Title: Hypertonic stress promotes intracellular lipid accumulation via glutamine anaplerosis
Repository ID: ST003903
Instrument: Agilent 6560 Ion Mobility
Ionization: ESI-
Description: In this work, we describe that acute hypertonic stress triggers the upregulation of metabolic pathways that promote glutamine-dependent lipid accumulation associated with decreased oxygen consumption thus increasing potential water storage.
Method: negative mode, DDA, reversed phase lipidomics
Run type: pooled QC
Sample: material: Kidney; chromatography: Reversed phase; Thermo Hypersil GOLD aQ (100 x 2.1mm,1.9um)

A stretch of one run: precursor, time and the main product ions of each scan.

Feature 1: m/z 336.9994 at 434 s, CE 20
233.0022=100
232.9857=66
193.0099=53
213.0115=51
256.9857=45
229.0014=26
317.3935=26
135.0025=25
323.1296=23
191.1252=23
263.1588=14
117.1528=11
187.7755=9
323.3864=8

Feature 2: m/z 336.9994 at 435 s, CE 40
172.9943=100
171.0042=63
163.0207=45
293.1156=30
146.0022=25
154.9902=17
107.0320=14
182.9992=9
334.8907=5
304.0222=5
335.0243=4

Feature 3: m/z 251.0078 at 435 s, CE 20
116.9948=100
210.9819=85
145.0050=59
154.9901=37
135.0643=35
106.8639=25
211.0114=17
225.2173=9
243.0838=8
195.1299=8
211.0365=8
116.0715=7
170.1806=7
126.8825=6

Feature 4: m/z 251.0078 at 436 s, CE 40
110.8466=100
213.2394=30
187.9082=26
220.9641=25
130.8270=21
176.9176=21
137.0206=21
236.9356=19
179.9736=19
230.0164=19
130.9721=17
156.0156=17
201.1203=17
148.8647=15

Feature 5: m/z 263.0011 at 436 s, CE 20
120.9891=100
223.0004=96
219.1592=87
194.9866=67
132.9926=45
242.9825=31
222.9791=30
140.9966=17
149.0641=13
103.8697=10
208.7699=10
108.8606=7
195.0181=7
118.8447=5

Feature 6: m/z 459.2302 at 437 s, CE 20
459.2289=100
125.0572=76
251.9982=57
231.0200=55
343.2460=55
153.0568=53
149.0615=48
143.0706=47
440.0380=39
244.9815=36
339.2903=35
337.0193=34
411.1690=31
294.9798=30

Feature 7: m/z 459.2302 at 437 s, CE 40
191.1068=100
175.0759=98
176.0732=94
146.0824=83
368.4317=79
248.9960=79
274.9879=69
169.0019=68
218.9855=67
270.9813=62
114.9986=61
118.9954=60
239.9965=52
219.9848=48

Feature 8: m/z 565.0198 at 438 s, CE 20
127.0762=100
258.9794=96
251.0072=84
245.0242=81
213.0017=74
373.0096=69
183.0614=58
354.9506=58
426.9812=56
491.3217=55
320.9957=54
330.9966=52
200.9970=52
503.4509=52

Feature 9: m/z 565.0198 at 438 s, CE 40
300.9837=100
320.9993=62
352.9768=59
322.9857=58
240.9869=57
337.3101=54
312.9882=46
419.3574=41
328.9879=39
314.9817=38
250.9936=38
156.9911=37
273.0143=36
221.0035=34

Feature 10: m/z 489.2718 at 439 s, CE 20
112.9840=100
387.0002=94
325.0304=89
245.9876=87
309.2804=72
410.0060=71
489.2757=69
201.1115=68
313.0322=51
284.9933=47
357.0132=47
344.9971=42
426.0027=40
373.1857=35

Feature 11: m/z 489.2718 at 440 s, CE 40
283.1084=100
152.0778=95
255.0280=80
214.0002=62
149.0570=52
182.9984=51
295.0038=50
304.9996=41
191.0111=39
299.0117=38
285.0116=35
443.3566=31
292.0018=30
362.8291=23

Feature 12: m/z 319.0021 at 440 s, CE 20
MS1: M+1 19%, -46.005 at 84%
138.0303=100
186.9955=90
180.9859=86
245.9550=81
194.9847=65
258.9850=51
147.0219=47
166.9893=37
214.9824=23
201.9886=14
307.7801=9
285.7553=8
300.7515=8
190.7937=7

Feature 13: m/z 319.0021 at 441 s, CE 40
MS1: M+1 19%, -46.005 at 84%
108.9910=100
116.9963=49
258.9971=28
157.1031=17
302.6900=11
238.0688=11
126.1349=11
181.7878=10
271.2284=10
239.8369=10
131.0716=9
231.0616=9
289.2092=8
125.0602=8

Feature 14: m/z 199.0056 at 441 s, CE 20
111.0795=100
118.9774=22
155.2029=19
157.1031=17
164.0192=14
101.0649=12
154.1064=12
166.8678=12
186.0880=12
100.9181=11
190.7841=11
195.9863=11
116.9647=10
164.1662=10

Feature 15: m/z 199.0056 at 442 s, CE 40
140.9817=100
151.0619=60
120.0607=8
185.1454=8
131.1130=6
176.8853=6
191.9769=5
100.1234=5
144.1349=5
141.0259=5
160.0452=5
101.8563=5
139.8513=4

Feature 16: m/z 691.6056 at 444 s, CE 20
691.6040=100
112.9845=15
219.0136=10
408.6725=10
263.0075=9
405.1132=9
364.0534=7
562.0168=7
197.0013=7
185.0281=7
242.9940=7
113.0578=7
295.9921=7
376.9909=6

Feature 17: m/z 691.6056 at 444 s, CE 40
367.3036=100
691.6065=41
112.9806=12
349.9805=11
101.0245=11
386.0569=10
180.1196=10
320.9889=9
447.0274=9
366.3083=8
108.9894=8
414.9674=8
424.0139=8
233.0214=8

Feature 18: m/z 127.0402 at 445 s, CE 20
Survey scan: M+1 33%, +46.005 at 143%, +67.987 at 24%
112.1056=100
117.0174=99
121.9538=87
103.8733=87

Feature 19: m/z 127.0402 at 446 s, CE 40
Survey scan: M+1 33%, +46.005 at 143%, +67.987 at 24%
117.0440=100
105.8922=56
109.0239=45
101.0764=41
111.8996=40

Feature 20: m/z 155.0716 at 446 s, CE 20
117.0069=100
113.8795=49
102.9823=43
150.1911=31
106.8890=29
139.9130=23
107.0580=20
128.0916=18
142.0720=17
130.1419=16
110.8685=14
138.1004=13
112.1535=12

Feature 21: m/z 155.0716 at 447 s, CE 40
128.8876=100
121.8890=83
145.1468=50
152.9304=50
138.1793=45
127.0314=39
111.8461=39
132.8489=39
129.8269=33
143.1723=33
152.9777=33
113.0906=28

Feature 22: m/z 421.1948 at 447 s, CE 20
215.0864=100
360.9791=91
253.0093=87
375.1143=72
277.0040=64
317.0132=64
245.1484=63
172.9955=58
359.3398=56
316.9699=52
382.0171=51
268.9777=49
190.9914=45
231.0249=33

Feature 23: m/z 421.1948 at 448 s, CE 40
216.0643=100
212.9951=90
198.9974=85
188.9965=72
210.9969=69
292.9941=61
192.0540=56
228.9785=55
276.9854=44
139.1099=40
163.0012=32
247.0014=22
159.0009=11
316.0570=9

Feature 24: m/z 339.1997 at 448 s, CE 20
339.1991=100
325.8008=57
102.9995=54
207.9880=47
298.9916=46
183.0126=44
278.9802=40
250.9924=37
239.0776=34
235.0000=32
295.2638=25
181.0248=25
276.0581=16
166.9969=16

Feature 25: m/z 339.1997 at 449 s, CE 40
183.0123=100
103.0008=26
202.9940=25
152.9951=19
119.0493=17
252.9846=16
116.9914=11
196.0181=9
166.9920=7
118.9931=6
113.0026=6
277.0435=6

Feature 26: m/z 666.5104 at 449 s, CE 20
666.5074=100
377.2085=95
241.2177=61
318.9807=51
424.2815=41
107.0087=39
305.0113=33
118.9821=32
398.0239=32
459.0011=31
413.0218=30
234.9945=30
195.0047=29
192.9923=28

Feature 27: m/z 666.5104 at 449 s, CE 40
241.2166=100
242.2225=23
382.0703=21
202.0322=20
288.2965=19
327.9922=19
137.0208=19
619.6896=16
391.4018=15
338.0276=15
137.0592=15
226.9952=15
255.0222=15
325.0410=14

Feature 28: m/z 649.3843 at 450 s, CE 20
255.1121=100
114.0361=91
603.3391=69
236.9978=68
571.4080=68
339.0205=64
332.2183=61
115.0414=56
492.9668=51
507.0399=49
425.0174=48
229.1327=47
549.0029=46
129.0162=44

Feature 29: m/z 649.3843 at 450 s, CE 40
325.2498=100
280.0322=97
264.9917=94
120.9892=89
129.0182=75
560.4274=70
311.9804=68
440.9791=67
129.0552=66
181.0523=63
438.0040=58
500.3501=55
296.0226=54
283.0063=54

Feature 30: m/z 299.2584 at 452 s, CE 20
213.0433=100
111.0250=82
255.2334=74
141.0919=71
237.1800=70
299.2582=55
159.0842=52
228.0618=49
204.9820=42
211.9966=30
282.9530=15
234.2647=15
126.8864=14
295.0747=14
